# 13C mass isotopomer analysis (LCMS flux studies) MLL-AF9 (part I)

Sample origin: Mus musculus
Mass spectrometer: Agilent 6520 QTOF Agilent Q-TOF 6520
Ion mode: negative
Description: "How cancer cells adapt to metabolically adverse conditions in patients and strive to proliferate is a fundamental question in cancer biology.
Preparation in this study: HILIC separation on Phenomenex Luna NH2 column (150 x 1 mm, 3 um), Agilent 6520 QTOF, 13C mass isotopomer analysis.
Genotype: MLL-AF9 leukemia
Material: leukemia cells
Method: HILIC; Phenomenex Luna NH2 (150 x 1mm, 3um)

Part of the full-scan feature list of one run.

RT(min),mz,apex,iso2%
26.84,562.121,1.4e3,-
26.84,429.009,1.3e3,-
26.86,487.280,5.4e3,-
26.86,227.200,4.7e3,-
26.86,679.216,2.7e3,44
26.86,488.271,2.4e3,-
26.86,544.964,1.7e3,-
26.86,480.967,1.7e3,-
26.86,445.224,1.5e3,-
26.86,360.140,1.4e3,-
26.88,393.030,2.6e3,-
26.88,446.020,1.9e3,-
26.88,690.359,1.4e3,-
26.89,513.294,3.5e3,-
26.89,267.168,2.5e3,-
26.89,253.216,1.5e3,-
26.89,1032.374,1.5e3,-
26.89,839.403,1.5e3,-
26.91,515.280,4.0e3,-
26.91,517.267,2.9e3,-
26.91,353.012,2.8e3,-
26.91,279.232,2.2e3,-
26.91,403.046,2.0e3,-
26.91,543.286,1.6e3,-
26.91,303.146,1.5e3,-
26.91,355.009,1.4e3,-
26.91,459.215,1.2e3,-
26.93,239.058,5.1e3,-
26.93,223.027,5.1e3,-
26.93,663.346,3.1e3,-
26.93,241.216,3.0e3,-
26.93,502.255,2.2e3,-
26.93,662.350,1.4e3,-
26.93,739.362,1.3e3,-
26.94,446.233,1.8e3,-
26.94,372.134,1.7e3,-
26.94,401.192,1.7e3,-
26.94,474.231,1.6e3,-
26.94,417.185,1.5e3,-
26.94,419.200,1.3e3,-
